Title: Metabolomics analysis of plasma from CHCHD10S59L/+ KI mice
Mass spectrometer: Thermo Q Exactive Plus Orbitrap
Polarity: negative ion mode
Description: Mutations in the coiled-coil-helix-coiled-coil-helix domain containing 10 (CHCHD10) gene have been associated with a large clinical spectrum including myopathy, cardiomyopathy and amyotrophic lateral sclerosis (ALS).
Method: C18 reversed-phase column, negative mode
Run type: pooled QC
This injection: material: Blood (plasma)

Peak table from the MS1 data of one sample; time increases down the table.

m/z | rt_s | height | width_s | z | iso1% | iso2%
79.956 | 485 | 1.6e5 | 3 | - | - | -
170.118 | 486 | 1.8e5 | 5 | - | - | -
266.128 | 486 | 2.9e5 | 5 | - | - | -
307.163 | 486 | 1.7e5 | 5 | - | - | -
118.926 | 486 | 3.4e5 | 1 | - | - | -
187.051 | 486 | 3.3e5 | 3 | 1 | 13 | -
444.201 | 487 | 3.4e5 | 3 | 1 | 17 | -
117.018 | 487 | 2.0e5 | 6 | - | - | -
226.070 | 487 | 5.1e5 | 4 | 1 | 9 | -
149.024 | 487 | 4.1e5 | 6 | - | - | -
165.055 | 487 | 2.8e5 | 3 | - | - | -
118.926 | 487 | 2.9e5 | 1 | - | - | -
273.128 | 487 | 1.6e5 | 4 | - | - | -
231.078 | 488 | 3.1e5 | 5 | 1 | 13 | -
79.956 | 488 | 2.8e5 | 3 | - | - | -
210.994 | 489 | 2.2e5 | 8 | - | - | -
249.088 | 489 | 3.6e5 | 4 | 1 | 16 | -
118.926 | 489 | 2.9e5 | 2 | - | - | -
79.956 | 490 | 2.6e5 | 2 | - | - | -
279.990 | 490 | 1.1e6 | 9 | 1 | 10 | -
214.006 | 490 | 1.7e5 | 9 | - | - | -
347.978 | 490 | 1.6e5 | 9 | - | - | -
110.975 | 490 | 7.2e5 | 10 | - | - | -
118.926 | 490 | 3.0e5 | 3 | - | - | -
215.092 | 490 | 2.8e5 | 7 | - | - | -
341.961 | 490 | 2.0e5 | 8 | - | - | -
213.998 | 490 | 1.0e6 | 9 | 1 | 10 | -
361.118 | 491 | 2.0e5 | 5 | 1 | 17 | -
287.125 | 492 | 1.8e5 | 4 | - | - | -
117.918 | 492 | 3.3e5 | 3 | - | - | -
128.958 | 492 | 1.7e5 | 352 | - | - | -
216.124 | 493 | 9.8e5 | 5 | 1 | 12 | -
255.088 | 494 | 5.5e5 | 5 | 1 | 15 | -
339.166 | 494 | 3.1e5 | 4 | 1 | 23 | -
387.167 | 494 | 1.7e5 | 3 | 1 | 28 | -
338.089 | 495 | 1.8e5 | 3 | 1 | 18 | -
261.008 | 495 | 5.3e5 | 5 | - | - | -
228.124 | 495 | 3.1e5 | 3 | 1 | 14 | -
177.956 | 495 | 2.5e5 | 138 | - | - | -
118.926 | 496 | 3.3e5 | 17 | - | - | -
228.034 | 496 | 2.6e5 | 5 | 1 | 12 | -
163.039 | 496 | 2.4e5 | 4 | - | - | -
157.011 | 496 | 2.3e5 | 121 | - | - | -
214.108 | 497 | 5.8e5 | 3 | 1 | 11 | -
361.106 | 497 | 2.6e5 | 3 | 1 | 14 | -
174.055 | 498 | 2.6e5 | 3 | - | - | -
117.918 | 498 | 3.5e5 | 8 | - | - | -
257.151 | 499 | 3.6e5 | 3 | 1 | 17 | -
258.135 | 499 | 1.7e5 | 4 | - | - | -
231.932 | 499 | 6.2e5 | 399 | - | - | -
102.956 | 499 | 5.1e5 | 87 | - | - | -
187.941 | 499 | 2.2e5 | 352 | - | - | -
104.953 | 499 | 1.8e5 | 79 | - | - | -
192.928 | 499 | 2.0e5 | 199 | - | - | -
309.107 | 502 | 6.7e5 | 3 | 1 | 11 | 5
247.028 | 502 | 1.6e5 | 5 | - | - | -
172.097 | 503 | 1.0e6 | 4 | 1 | 10 | -
363.120 | 503 | 9.6e5 | 3 | 1 | 20 | -
198.113 | 503 | 5.7e5 | 3 | 1 | 11 | -
228.124 | 503 | 2.0e5 | 3 | - | - | -
398.102 | 503 | 3.7e5 | 4 | 1 | 23 | 35
165.055 | 503 | 1.6e5 | 5 | - | - | -
186.077 | 504 | 1.6e5 | 15 | - | - | -
129.055 | 504 | 1.0e6 | 6 | - | - | -
171.066 | 504 | 1.8e5 | 16 | - | - | -
117.918 | 505 | 3.4e5 | 3 | - | - | -
315.049 | 506 | 4.2e5 | 3 | 1 | 13 | -
283.083 | 506 | 9.3e5 | 4 | 1 | 17 | -
829.846 | 507 | 3.0e5 | 2 | 2 | 73 | -
163.039 | 507 | 2.0e5 | 4 | - | - | -
138.019 | 507 | 8.3e5 | 4 | 1 | 8 | -
175.959 | 507 | 1.9e5 | 78 | - | - | -
227.092 | 507 | 1.6e5 | 8 | - | - | -
396.124 | 508 | 2.6e5 | 3 | 1 | 18 | -
215.092 | 508 | 4.1e5 | 5 | 1 | 12 | -
158.978 | 509 | 3.3e5 | 90 | 1 | 18 | -
215.103 | 510 | 2.5e5 | 5 | 1 | 14 | -
495.120 | 510 | 2.0e5 | 3 | - | - | -
237.086 | 510 | 1.9e5 | 5 | 1 | 12 | -
118.926 | 510 | 2.9e5 | 2 | - | - | -
215.002 | 510 | 7.4e5 | 5 | 1 | 9 | 7
248.961 | 510 | 3.2e5 | 33 | - | - | -
145.923 | 510 | 1.6e5 | 130 | - | - | -
160.976 | 511 | 2.6e5 | 55 | - | - | -
203.092 | 511 | 6.5e5 | 8 | - | - | -
146.960 | 511 | 4.4e5 | 104 | - | - | -
260.054 | 511 | 5.7e5 | 4 | 1 | 13 | -
245.013 | 512 | 4.5e5 | 5 | - | - | -
118.926 | 512 | 3.2e5 | 1 | - | - | -
225.113 | 512 | 2.1e5 | 3 | - | - | -
130.086 | 513 | 5.7e5 | 4 | 1 | 7 | -
164.927 | 513 | 4.0e5 | 90 | - | - | -
240.085 | 513 | 5.8e5 | 3 | 1 | 9 | -
426.191 | 513 | 3.6e5 | 3 | 1 | 19 | -
118.926 | 513 | 3.3e5 | 3 | - | - | -
247.119 | 513 | 1.8e5 | 5 | 1 | 17 | -
242.944 | 514 | 6.2e5 | 64 | 1 | 6 | -
173.925 | 514 | 2.5e5 | 150 | - | - | -
182.082 | 514 | 2.3e5 | 3 | - | - | -
219.030 | 514 | 2.2e5 | 7 | - | - | -
310.932 | 514 | 2.1e5 | 40 | - | - | -
180.972 | 514 | 3.4e5 | 43 | - | - | -
242.104 | 514 | 3.2e5 | 5 | - | - | -
243.135 | 514 | 1.6e5 | 5 | - | - | -
240.051 | 514 | 2.3e5 | 3 | - | - | -
372.194 | 514 | 1.9e5 | 3 | 1 | 25 | -
187.097 | 515 | 4.3e5 | 4 | 1 | 12 | -
283.130 | 515 | 3.9e5 | 5 | 1 | 17 | -
383.193 | 515 | 2.3e5 | 5 | 1 | 15 | -
240.124 | 515 | 2.1e5 | 5 | 1 | 16 | -
304.915 | 515 | 1.6e5 | 39 | - | - | -
99.925 | 516 | 1.1e6 | 122 | - | - | -
258.146 | 516 | 2.1e5 | 2 | - | - | -
288.146 | 517 | 2.6e5 | 4 | - | - | -
429.083 | 518 | 2.5e5 | 4 | - | - | -
257.151 | 518 | 2.3e5 | 2 | - | - | -
345.110 | 518 | 2.0e5 | 2 | - | - | -
226.108 | 518 | 5.8e5 | 3 | - | - | -
117.018 | 518 | 3.9e5 | 21 | - | - | -
326.032 | 518 | 3.8e5 | 4 | - | - | -
135.894 | 518 | 1.7e5 | 4 | - | - | -
377.136 | 518 | 1.1e6 | 3 | 1 | 22 | -
270.075 | 518 | 9.7e5 | 4 | - | - | -
666.291 | 518 | 4.6e5 | 3 | - | - | -
614.273 | 518 | 4.0e5 | 2 | - | - | -
334.045 | 518 | 2.2e5 | 2 | - | - | -
440.181 | 518 | 1.9e5 | 2 | - | - | -
97.065 | 518 | 1.8e5 | 4 | - | - | -
168.102 | 518 | 1.0e6 | 3 | - | - | -
472.152 | 518 | 9.5e5 | 3 | 1 | 21 | -
598.303 | 518 | 9.3e5 | 3 | 1 | 30 | -
61.987 | 518 | 7.1e5 | 5 | - | - | -
659.273 | 518 | 6.9e5 | 3 | 1 | 34 | -
411.191 | 518 | 6.5e5 | 3 | - | - | -
307.010 | 518 | 5.3e5 | 2 | - | - | -
616.276 | 518 | 4.4e5 | 3 | - | - | -
186.314 | 518 | 3.8e5 | 3 | - | - | -
323.976 | 518 | 3.6e5 | 4 | - | - | -
185.912 | 518 | 3.5e5 | 3 | - | - | -
800.389 | 518 | 3.3e5 | 3 | - | - | -
441.210 | 518 | 2.2e5 | 4 | - | - | -
429.154 | 518 | 2.1e5 | 3 | - | - | -
200.129 | 518 | 2.1e5 | 3 | - | - | -
488.227 | 518 | 1.9e5 | 2 | - | - | -
82.717 | 518 | 1.7e5 | 2 | - | - | -
169.086 | 519 | 8.5e5 | 3 | - | - | -
604.320 | 519 | 7.4e5 | 3 | - | - | -
136.891 | 519 | 5.3e5 | 3 | - | - | -
302.034 | 519 | 5.1e5 | 2 | - | - | -
321.978 | 519 | 4.9e5 | 4 | - | - | -
123.080 | 519 | 4.1e5 | 3 | - | - | -
232.080 | 519 | 3.7e5 | 3 | - | - | -
113.023 | 519 | 3.2e5 | 106 | - | - | -
58.004 | 519 | 3.0e5 | 3 | - | - | -
312.060 | 519 | 2.7e5 | 6 | - | - | -
186.444 | 519 | 2.6e5 | 4 | - | - | -
289.093 | 519 | 2.5e5 | 2 | - | - | -
479.178 | 519 | 2.4e5 | 2 | - | - | -
399.118 | 519 | 1.7e5 | 4 | - | - | -
105.018 | 519 | 1.6e5 | 3 | - | - | -
284.045 | 519 | 1.0e6 | 3 | - | - | -
518.157 | 519 | 9.8e5 | 3 | 1 | 20 | -
165.055 | 519 | 5.8e5 | 10 | - | - | -
217.072 | 519 | 5.4e5 | 5 | - | - | -
613.267 | 519 | 5.4e5 | 2 | - | - | -
531.192 | 519 | 4.3e5 | 3 | - | - | -
271.091 | 519 | 3.5e5 | 4 | - | - | -
271.130 | 519 | 2.8e5 | 6 | - | - | -
315.157 | 519 | 2.6e5 | 3 | - | - | -
338.063 | 519 | 2.6e5 | 4 | - | - | -
391.188 | 519 | 2.4e5 | 4 | - | - | -
317.075 | 519 | 2.4e5 | 3 | - | - | -
270.067 | 519 | 8.4e5 | 5 | - | - | -
319.981 | 519 | 3.9e5 | 4 | - | - | -
618.272 | 519 | 3.2e5 | 2 | - | - | -
232.119 | 519 | 3.0e5 | 3 | - | - | -
300.107 | 519 | 2.7e5 | 2 | - | - | -
504.178 | 519 | 2.6e5 | 3 | - | - | -
110.975 | 519 | 2.1e5 | 4 | - | - | -
260.047 | 519 | 1.6e5 | 5 | - | - | -
525.175 | 519 | 3.8e5 | 4 | - | - | -
276.083 | 519 | 3.2e5 | 5 | - | - | -
118.926 | 520 | 4.6e5 | 6 | - | - | -
256.106 | 520 | 3.3e5 | 4 | - | - | -
453.175 | 520 | 3.1e5 | 3 | - | - | -
475.160 | 520 | 3.0e5 | 4 | - | - | -
672.307 | 520 | 2.9e5 | 3 | - | - | -
405.144 | 520 | 2.6e5 | 3 | - | - | -
129.018 | 520 | 2.3e5 | 2 | - | - | -
255.098 | 520 | 2.3e5 | 2 | - | - | -
118.932 | 520 | 1.9e5 | 6 | - | - | -
284.004 | 520 | 1.8e5 | 5 | - | - | -
377.042 | 520 | 1.0e6 | 6 | - | - | -
363.063 | 520 | 7.9e5 | 5 | - | - | -
101.023 | 520 | 5.5e5 | 222 | - | - | -
288.038 | 520 | 4.5e5 | 4 | - | - | -
306.043 | 520 | 1.8e5 | 2 | - | - | -
186.178 | 520 | 7.6e5 | 3 | - | - | -
186.184 | 520 | 4.2e5 | 4 | - | - | -
317.057 | 520 | 2.5e5 | 5 | - | - | -
171.946 | 520 | 1.9e5 | 2 | - | - | -
338.054 | 520 | 1.6e5 | 6 | - | - | -
114.933 | 520 | 8.0e5 | 433 | - | - | -
384.059 | 520 | 4.9e5 | 4 | - | - | -
258.992 | 520 | 4.5e5 | 7 | - | - | -
160.040 | 520 | 3.2e5 | 4 | - | - | -
298.128 | 520 | 3.1e5 | 5 | - | - | -
274.130 | 521 | 2.0e5 | 2 | - | - | -
90.026 | 521 | 1.7e5 | 9 | - | - | -
390.077 | 521 | 4.0e5 | 6 | - | - | -
103.039 | 521 | 2.1e5 | 58 | - | - | -
300.094 | 521 | 2.0e5 | 2 | - | - | -
282.096 | 521 | 1.8e5 | 4 | - | - | -
87.007 | 521 | 4.4e5 | 205 | - | - | -
378.045 | 521 | 1.6e5 | 2 | - | - | -
315.042 | 522 | 3.9e5 | 3 | - | - | -
334.045 | 522 | 2.1e5 | 2 | - | - | -
246.038 | 522 | 1.6e5 | 4 | - | - | -
119.034 | 522 | 7.2e5 | 424 | - | - | -
113.925 | 522 | 6.7e5 | 87 | - | - | -
275.024 | 522 | 4.9e5 | 4 | - | - | -
253.029 | 522 | 2.5e5 | 5 | - | - | -
276.091 | 523 | 3.1e5 | 3 | 1 | 16 | -
170.833 | 523 | 2.4e5 | 12 | - | - | -
198.936 | 523 | 2.0e5 | 13 | - | - | -
601.198 | 523 | 8.9e5 | 3 | 2 | 49 | -
227.092 | 523 | 4.8e5 | 7 | 1 | 14 | -
117.918 | 523 | 4.7e5 | 16 | - | - | -
612.188 | 523 | 1.7e5 | 3 | 2 | 51 | -
153.055 | 523 | 1.7e5 | 4 | - | - | -
136.871 | 523 | 1.6e5 | 11 | - | - | -
118.926 | 524 | 3.5e5 | 2 | - | - | -
302.071 | 524 | 3.5e5 | 6 | - | - | -
145.923 | 524 | 1.6e5 | 59 | - | - | -
230.140 | 525 | 1.1e6 | 4 | 1 | 13 | -
224.106 | 525 | 2.7e5 | 4 | - | - | -
220.061 | 525 | 2.2e5 | 3 | - | - | -
240.124 | 525 | 7.2e5 | 4 | 1 | 14 | -
238.122 | 525 | 6.3e5 | 4 | - | - | -
118.926 | 525 | 3.2e5 | 2 | - | - | -
177.956 | 525 | 2.7e5 | 60 | - | - | -
240.119 | 525 | 2.3e5 | 4 | - | - | -
103.919 | 525 | 6.0e5 | 59 | - | - | -
231.087 | 525 | 1.8e5 | 7 | - | - | -
239.903 | 525 | 2.6e5 | 52 | - | - | -
178.977 | 525 | 1.6e5 | 12 | - | - | -
134.864 | 526 | 2.3e5 | 32 | - | - | -
201.889 | 526 | 1.8e5 | 6 | - | - | -
233.931 | 526 | 1.6e5 | 47 | - | - | -
240.085 | 526 | 3.8e5 | 4 | 1 | 15 | -
333.120 | 526 | 3.4e5 | 4 | 1 | 16 | -
211.918 | 526 | 3.3e5 | 8 | - | - | -
225.897 | 526 | 2.3e5 | 11 | - | - | -
196.010 | 526 | 5.9e5 | 7 | 1 | 7 | 12
287.114 | 527 | 3.1e5 | 4 | 1 | 14 | -
300.157 | 527 | 3.8e5 | 8 | - | - | -
454.239 | 527 | 1.7e5 | 3 | 1 | 36 | -
314.173 | 528 | 2.8e5 | 8 | 1 | 21 | -
494.178 | 528 | 2.7e5 | 3 | 1 | 26 | -
246.016 | 528 | 4.7e5 | 5 | 1 | 13 | -
132.048 | 528 | 1.7e5 | 10 | - | - | -
266.995 | 529 | 4.9e5 | 5 | 1 | 11 | -
372.193 | 529 | 3.2e5 | 3 | 1 | 23 | -
173.925 | 529 | 2.2e5 | 11 | - | - | -
215.092 | 529 | 2.1e5 | 5 | - | - | -
120.044 | 529 | 3.9e5 | 4 | - | - | -
258.146 | 529 | 3.9e5 | 3 | 1 | 11 | -
259.014 | 529 | 2.7e5 | 5 | - | - | -
315.107 | 529 | 2.2e5 | 4 | - | - | -
248.117 | 529 | 2.2e5 | 4 | - | - | -
313.152 | 529 | 3.0e5 | 5 | 1 | 19 | -
196.134 | 529 | 2.1e5 | 3 | - | - | -
232.023 | 529 | 1.9e5 | 4 | - | - | -
313.081 | 529 | 2.5e5 | 3 | - | - | -
265.031 | 529 | 1.6e5 | 6 | - | - | -
294.096 | 530 | 2.5e5 | 4 | - | - | -
116.049 | 530 | 3.3e5 | 9 | - | - | -
118.926 | 530 | 3.1e5 | 1 | - | - | -
274.070 | 531 | 3.0e5 | 3 | 1 | 12 | -
174.055 | 531 | 1.6e5 | 3 | - | - | -
115.039 | 531 | 1.5e5 | 63 | - | - | -
201.113 | 531 | 1.0e6 | 3 | 1 | 11 | -
184.097 | 531 | 9.6e5 | 5 | 1 | 11 | -
273.008 | 531 | 6.0e5 | 8 | 1 | 11 | -
188.035 | 531 | 2.8e5 | 7 | - | - | -
124.006 | 531 | 1.9e5 | 6 | - | - | -
427.219 | 532 | 1.9e5 | 3 | - | - | -
118.926 | 532 | 3.4e5 | 2 | - | - | -
129.018 | 532 | 1.5e5 | 17 | - | - | -
144.923 | 532 | 9.8e5 | 3 | - | - | -
211.097 | 532 | 2.1e5 | 5 | - | - | -
244.119 | 532 | 3.5e5 | 5 | - | - | -
556.215 | 532 | 1.6e5 | 3 | - | - | -
171.946 | 533 | 1.7e5 | 9 | - | - | -
269.103 | 533 | 1.6e5 | 5 | - | - | -
456.201 | 533 | 7.5e5 | 4 | 1 | 22 | -
474.212 | 533 | 1.7e5 | 4 | - | - | -
334.982 | 533 | 1.7e5 | 6 | - | - | -
278.107 | 533 | 1.7e5 | 4 | - | - | -
310.134 | 533 | 2.2e5 | 4 | - | - | -
393.010 | 533 | 2.0e5 | 7 | - | - | -
256.119 | 533 | 1.7e5 | 5 | - | - | -
318.005 | 534 | 8.4e5 | 6 | 1 | 13 | -
207.066 | 534 | 5.2e5 | 6 | 1 | 19 | -
227.092 | 534 | 4.3e5 | 11 | - | - | -
109.065 | 534 | 3.7e5 | 5 | - | - | -
325.022 | 534 | 5.7e5 | 6 | - | - | -
118.926 | 534 | 3.0e5 | 2 | - | - | -
385.993 | 534 | 2.3e5 | 6 | 1 | 25 | -
404.193 | 534 | 1.9e5 | 3 | - | - | -
129.091 | 535 | 5.0e5 | 5 | - | - | -
331.039 | 535 | 4.6e5 | 7 | 1 | 12 | -
413.118 | 535 | 3.5e5 | 4 | - | - | -
400.083 | 535 | 3.3e5 | 4 | 1 | 24 | -
294.989 | 535 | 3.1e5 | 4 | - | - | -
407.100 | 535 | 2.2e5 | 4 | 1 | 24 | -
275.008 | 535 | 2.1e5 | 5 | - | - | -
391.136 | 535 | 9.3e5 | 4 | 1 | 19 | -
211.038 | 535 | 6.7e5 | 6 | - | - | -
304.026 | 535 | 5.2e5 | 5 | - | - | -
385.118 | 535 | 3.2e5 | 4 | - | - | -
130.992 | 535 | 2.1e5 | 9 | - | - | -
290.010 | 535 | 2.9e5 | 6 | - | - | -
381.107 | 535 | 2.4e5 | 3 | 1 | 21 | -
231.041 | 535 | 2.2e5 | 5 | - | - | -
279.026 | 535 | 1.8e5 | 5 | - | - | -
241.057 | 535 | 1.5e5 | 5 | - | - | -
253.023 | 535 | 3.2e5 | 7 | - | - | -
240.085 | 536 | 5.2e5 | 4 | - | - | -
307.140 | 536 | 2.1e5 | 3 | - | - | -
274.070 | 537 | 2.9e5 | 3 | - | - | -
243.124 | 537 | 2.0e5 | 7 | - | - | -
144.923 | 538 | 1.0e6 | 3 | - | - | -
201.077 | 538 | 2.1e5 | 9 | - | - | -
299.114 | 538 | 2.0e5 | 6 | - | - | -
229.108 | 539 | 8.2e5 | 4 | 1 | 14 | -
251.090 | 539 | 1.6e5 | 3 | - | - | -
184.097 | 539 | 7.8e5 | 4 | 1 | 13 | -
199.097 | 539 | 2.8e5 | 5 | - | - | -
239.997 | 539 | 2.1e5 | 6 | - | - | -
207.051 | 539 | 4.9e5 | 761 | - | - | -
326.123 | 539 | 2.4e5 | 6 | 1 | 16 | -
217.108 | 540 | 6.0e5 | 4 | 1 | 13 | -
202.108 | 540 | 1.1e6 | 5 | 1 | 11 | -
225.074 | 540 | 2.7e5 | 6 | - | - | -
158.090 | 540 | 2.4e5 | 6 | - | - | -
228.124 | 541 | 1.6e5 | 5 | - | - | -
220.955 | 542 | 7.0e5 | 3 | - | - | -
249.958 | 542 | 3.4e5 | 4 | - | - | -
189.016 | 542 | 8.7e5 | 3 | 1 | 9 | -
242.140 | 542 | 5.2e5 | 4 | 1 | 16 | -
250.988 | 542 | 4.5e5 | 3 | - | - | -
115.075 | 542 | 3.6e5 | 13 | - | - | -
118.926 | 543 | 3.5e5 | 7 | - | - | -
272.151 | 543 | 1.6e5 | 4 | - | - | -
119.034 | 544 | 4.9e5 | 5 | - | - | -
101.060 | 544 | 2.0e5 | 12 | - | - | -
257.094 | 544 | 2.8e5 | 4 | - | - | -
190.050 | 545 | 8.4e5 | 3 | 1 | 12 | -
218.046 | 545 | 3.6e5 | 3 | - | - | -
118.926 | 545 | 3.2e5 | 2 | - | - | -
259.014 | 545 | 2.6e5 | 6 | - | - | -
174.055 | 545 | 9.8e5 | 3 | 1 | 11 | -
96.959 | 545 | 4.1e5 | 51 | - | - | -
240.028 | 545 | 3.5e5 | 3 | - | - | -
130.065 | 545 | 1.7e5 | 3 | - | - | -
445.078 | 546 | 2.2e5 | 4 | 1 | 25 | -
265.031 | 546 | 1.6e5 | 6 | - | - | -
127.075 | 547 | 7.6e5 | 5 | - | - | -
239.054 | 547 | 2.0e5 | 5 | - | - | -
151.039 | 547 | 5.9e5 | 3 | 1 | 10 | -
118.926 | 547 | 3.4e5 | 2 | - | - | -
159.102 | 547 | 4.2e5 | 4 | 1 | 9 | -
383.220 | 547 | 2.8e5 | 3 | 1 | 19 | -
194.045 | 548 | 3.3e5 | 4 | - | - | -
281.115 | 548 | 2.8e5 | 3 | 1 | 11 | -
231.124 | 548 | 1.9e5 | 4 | 1 | 18 | -
119.034 | 548 | 5.5e5 | 20 | - | - | -
117.918 | 548 | 4.6e5 | 10 | - | - | -
261.135 | 548 | 1.8e5 | 4 | - | - | -
218.082 | 548 | 6.4e5 | 4 | 1 | 14 | -
145.086 | 548 | 1.8e5 | 3 | - | - | -
118.926 | 549 | 3.3e5 | 2 | - | - | -
241.119 | 549 | 2.6e5 | 4 | - | - | -
230.140 | 549 | 1.8e5 | 5 | - | - | -
373.177 | 549 | 1.7e5 | 4 | 1 | 27 | -
347.136 | 550 | 9.7e5 | 4 | 1 | 19 | 4
90.932 | 550 | 2.0e5 | 42 | - | - | -
273.008 | 550 | 2.0e5 | 7 | - | - | -
369.117 | 550 | 2.1e5 | 4 | 1 | 19 | -
198.113 | 551 | 7.5e5 | 3 | 1 | 11 | -
118.926 | 551 | 3.0e5 | 1 | - | - | -
361.191 | 551 | 1.9e5 | 6 | - | - | -
371.219 | 551 | 6.1e5 | 6 | 1 | 22 | -
117.918 | 551 | 4.4e5 | 4 | - | - | -
457.166 | 551 | 1.7e5 | 5 | 1 | 25 | -
272.055 | 552 | 4.0e5 | 3 | - | - | -
173.926 | 552 | 2.7e5 | 38 | - | - | -
212.129 | 552 | 1.8e5 | 3 | - | - | -
160.076 | 552 | 2.1e5 | 3 | - | - | -
